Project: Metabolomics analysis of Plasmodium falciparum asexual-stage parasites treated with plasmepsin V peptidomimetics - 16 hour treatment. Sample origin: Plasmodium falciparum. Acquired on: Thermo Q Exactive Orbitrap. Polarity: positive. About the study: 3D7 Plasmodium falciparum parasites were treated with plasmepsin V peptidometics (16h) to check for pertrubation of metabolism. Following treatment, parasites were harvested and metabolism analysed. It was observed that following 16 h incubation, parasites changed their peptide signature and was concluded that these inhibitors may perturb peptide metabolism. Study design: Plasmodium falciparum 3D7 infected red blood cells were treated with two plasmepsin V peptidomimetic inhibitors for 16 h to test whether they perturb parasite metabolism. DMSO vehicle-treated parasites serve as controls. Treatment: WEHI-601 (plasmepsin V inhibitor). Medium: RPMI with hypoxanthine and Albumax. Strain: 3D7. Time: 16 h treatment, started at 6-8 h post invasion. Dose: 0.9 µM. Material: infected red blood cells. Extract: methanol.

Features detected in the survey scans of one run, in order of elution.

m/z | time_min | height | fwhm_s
114.091 | 15.63 | 8.5e4 | 9
166.071 | 15.63 | 7.9e4 | 11
131.034 | 15.63 | 7.7e4 | 9
222.029 | 15.63 | 7.4e4 | 9
646.654 | 15.63 | 6.6e4 | 6
183.960 | 15.63 | 4.7e4 | 6
149.044 | 15.63 | 4.7e4 | 6
142.026 | 15.63 | 4.6e4 | 7
374.096 | 15.63 | 4.3e4 | 10
212.116 | 15.63 | 4.1e4 | 6
196.133 | 15.63 | 4.0e4 | 9
347.166 | 15.64 | 2.8e5 | 13
726.630 | 15.64 | 6.9e4 | 5
908.564 | 15.64 | 6.4e4 | 21
130.966 | 15.64 | 5.1e4 | 8
319.873 | 15.64 | 4.8e4 | 10
217.938 | 15.64 | 4.0e4 | 7
221.916 | 15.64 | 4.0e4 | 10
739.656 | 15.66 | 8.2e4 | 48
255.062 | 15.66 | 7.0e4 | 31
1040.520 | 15.66 | 4.8e4 | 11
365.083 | 15.66 | 4.3e4 | 10
599.401 | 15.66 | 4.0e4 | 9
130.159 | 15.67 | 7.9e4 | 35
284.222 | 15.67 | 6.7e4 | 16
1038.519 | 15.67 | 5.9e4 | 6
381.874 | 15.67 | 4.4e4 | 10
393.311 | 15.67 | 4.3e4 | 12
838.611 | 15.69 | 2.3e5 | 63
174.087 | 15.69 | 5.2e4 | 7
219.917 | 15.70 | 1.3e5 | 15
940.564 | 15.70 | 1.1e5 | 42
939.566 | 15.70 | 5.6e4 | 7
890.586 | 15.70 | 3.6e4 | 18
96.928 | 15.72 | 2.4e5 | 5
300.204 | 15.72 | 7.4e4 | 36
626.677 | 15.72 | 6.1e4 | 21
927.543 | 15.72 | 5.8e4 | 14
608.699 | 15.72 | 5.7e4 | 8
472.321 | 15.72 | 4.9e4 | 14
880.563 | 15.72 | 4.3e4 | 15
280.828 | 15.72 | 3.9e4 | 7
758.632 | 15.74 | 8.2e4 | 18
148.060 | 15.74 | 3.7e4 | 10
284.171 | 15.75 | 3.1e5 | 26
938.567 | 15.75 | 1.1e5 | 57
746.210 | 15.75 | 8.3e4 | 14
453.277 | 15.75 | 6.2e4 | 16
727.632 | 15.75 | 5.7e4 | 10
728.630 | 15.75 | 5.1e4 | 9
212.074 | 15.75 | 4.4e4 | 6
725.280 | 15.75 | 4.4e4 | 9
527.720 | 15.75 | 3.9e4 | 5
523.154 | 15.75 | 3.8e4 | 14
1028.496 | 15.75 | 3.8e4 | 9
381.078 | 15.77 | 5.3e4 | 12
989.544 | 15.77 | 4.6e4 | 12
1077.475 | 15.77 | 4.0e4 | 7
1010.519 | 15.77 | 3.6e4 | 9
215.094 | 15.77 | 3.5e4 | 21
96.928 | 15.78 | 2.4e5 | 15
909.566 | 15.78 | 6.0e4 | 6
788.629 | 15.78 | 4.3e4 | 14
889.587 | 15.78 | 4.0e4 | 12
1108.476 | 15.80 | 4.4e4 | 9
309.058 | 15.82 | 9.0e4 | 13
976.521 | 15.82 | 6.6e4 | 46
816.567 | 15.82 | 5.7e4 | 7
708.253 | 15.82 | 4.6e4 | 11
780.607 | 15.82 | 4.1e4 | 8
607.697 | 15.83 | 5.4e4 | 5
796.592 | 15.83 | 4.7e4 | 7
250.843 | 15.83 | 3.7e4 | 18
595.680 | 15.85 | 4.4e4 | 8
696.631 | 15.85 | 4.1e4 | 26
646.657 | 15.85 | 3.6e4 | 9
288.007 | 15.86 | 1.4e5 | 95
877.568 | 15.86 | 6.8e4 | 9
247.166 | 15.88 | 6.2e4 | 17
185.116 | 15.88 | 4.8e4 | 6
926.544 | 15.88 | 4.6e4 | 10
652.611 | 15.88 | 3.8e4 | 3
746.614 | 15.88 | 3.5e4 | 6
714.627 | 15.90 | 7.6e4 | 8
950.503 | 15.90 | 4.8e4 | 6
716.615 | 15.90 | 4.7e4 | 5
795.596 | 15.90 | 4.5e4 | 10
814.584 | 15.91 | 7.8e4 | 6
512.720 | 15.91 | 7.6e4 | 11
914.535 | 15.91 | 7.5e4 | 8
712.631 | 15.91 | 7.1e4 | 12
462.349 | 15.91 | 6.3e4 | 4
912.542 | 15.91 | 4.5e4 | 7
336.103 | 15.91 | 4.4e4 | 12
752.582 | 15.91 | 4.3e4 | 4
695.638 | 15.91 | 3.9e4 | 15
545.707 | 15.91 | 3.7e4 | 4
306.774 | 15.93 | 1.2e5 | 39
612.674 | 15.93 | 7.5e4 | 10
104.070 | 15.93 | 6.8e4 | 12
308.772 | 15.93 | 6.3e4 | 10
342.265 | 15.93 | 4.9e4 | 17
682.628 | 15.93 | 4.1e4 | 5
145.097 | 15.93 | 3.5e4 | 6
812.586 | 15.94 | 7.7e4 | 10
388.718 | 15.94 | 7.6e4 | 9
340.191 | 15.94 | 5.9e4 | 9
850.546 | 15.94 | 5.7e4 | 9
550.678 | 15.94 | 5.3e4 | 12
886.520 | 15.94 | 4.9e4 | 6
450.719 | 15.94 | 4.8e4 | 8
212.116 | 15.94 | 4.4e4 | 12
227.138 | 15.94 | 3.8e4 | 7
243.980 | 15.96 | 2.0e5 | 87
110.071 | 15.96 | 7.5e4 | 46
548.697 | 15.96 | 6.3e4 | 21
788.558 | 15.96 | 5.7e4 | 8
314.806 | 15.96 | 5.6e4 | 16
340.339 | 15.96 | 5.1e4 | 5
227.218 | 15.96 | 3.5e4 | 5
412.763 | 15.98 | 1.1e5 | 40
750.594 | 15.98 | 5.9e4 | 10
888.516 | 15.98 | 4.8e4 | 8
390.717 | 15.98 | 4.5e4 | 6
748.607 | 15.98 | 4.2e4 | 7
486.693 | 15.98 | 4.0e4 | 7
637.629 | 15.98 | 3.5e4 | 6
252.805 | 15.99 | 1.5e5 | 22
350.763 | 15.99 | 1.1e5 | 41
448.739 | 15.99 | 8.7e4 | 11
388.739 | 15.99 | 6.2e4 | 15
588.648 | 15.99 | 4.9e4 | 7
128.070 | 15.99 | 4.0e4 | 9
401.141 | 15.99 | 3.9e4 | 8
687.606 | 15.99 | 3.8e4 | 5
319.160 | 15.99 | 3.7e4 | 10
214.850 | 16.01 | 3.0e5 | 18
312.808 | 16.01 | 1.9e5 | 25
386.740 | 16.01 | 1.8e5 | 20
896.483 | 16.01 | 7.0e4 | 4
824.536 | 16.01 | 6.7e4 | 20
319.072 | 16.01 | 6.4e4 | 16
722.586 | 16.01 | 5.4e4 | 14
858.520 | 16.01 | 5.2e4 | 6
268.818 | 16.01 | 5.0e4 | 8
784.585 | 16.01 | 4.0e4 | 24
357.027 | 16.01 | 4.0e4 | 14
89.071 | 16.01 | 3.8e4 | 6
348.784 | 16.02 | 3.5e5 | 15
484.717 | 16.02 | 1.8e5 | 15
622.632 | 16.02 | 8.2e4 | 15
894.495 | 16.02 | 5.5e4 | 11
591.635 | 16.02 | 4.9e4 | 6
590.637 | 16.02 | 4.8e4 | 4
760.538 | 16.02 | 4.2e4 | 5
659.601 | 16.02 | 4.2e4 | 8
773.558 | 16.02 | 3.9e4 | 8
272.873 | 16.04 | 1.6e5 | 11
582.694 | 16.04 | 1.2e5 | 12
486.716 | 16.04 | 5.2e4 | 14
660.597 | 16.04 | 4.6e4 | 7
776.552 | 16.04 | 4.5e4 | 6
690.603 | 16.04 | 4.5e4 | 6
796.528 | 16.04 | 4.4e4 | 5
352.762 | 16.04 | 4.3e4 | 24
584.681 | 16.04 | 4.2e4 | 4
523.669 | 16.04 | 4.1e4 | 12
794.537 | 16.04 | 4.0e4 | 11
370.849 | 16.04 | 3.9e4 | 5
1068.390 | 16.04 | 3.7e4 | 7
176.894 | 16.06 | 3.1e5 | 14
544.739 | 16.06 | 1.5e5 | 11
408.806 | 16.06 | 1.0e5 | 11
350.782 | 16.06 | 1.0e5 | 17
506.782 | 16.06 | 8.9e4 | 7
680.669 | 16.06 | 7.6e4 | 11
448.761 | 16.06 | 7.4e4 | 8
298.096 | 16.06 | 6.3e4 | 13
930.469 | 16.06 | 5.6e4 | 11
623.627 | 16.06 | 5.4e4 | 7
892.507 | 16.06 | 5.2e4 | 11
856.538 | 16.06 | 5.1e4 | 9
641.615 | 16.06 | 4.8e4 | 9
816.599 | 16.06 | 4.8e4 | 7
826.530 | 16.06 | 4.4e4 | 11
854.553 | 16.06 | 4.4e4 | 7
727.564 | 16.06 | 4.0e4 | 6
414.764 | 16.06 | 3.7e4 | 11
778.646 | 16.06 | 3.6e4 | 6
446.761 | 16.07 | 2.8e5 | 12
312.827 | 16.07 | 1.3e5 | 12
620.649 | 16.07 | 1.1e5 | 11
756.578 | 16.07 | 7.7e4 | 11
658.604 | 16.07 | 6.8e4 | 8
718.623 | 16.07 | 6.0e4 | 12
932.460 | 16.07 | 5.3e4 | 9
298.993 | 16.07 | 4.8e4 | 9
546.736 | 16.07 | 4.6e4 | 9
621.644 | 16.07 | 3.9e4 | 9
143.154 | 16.07 | 3.9e4 | 7
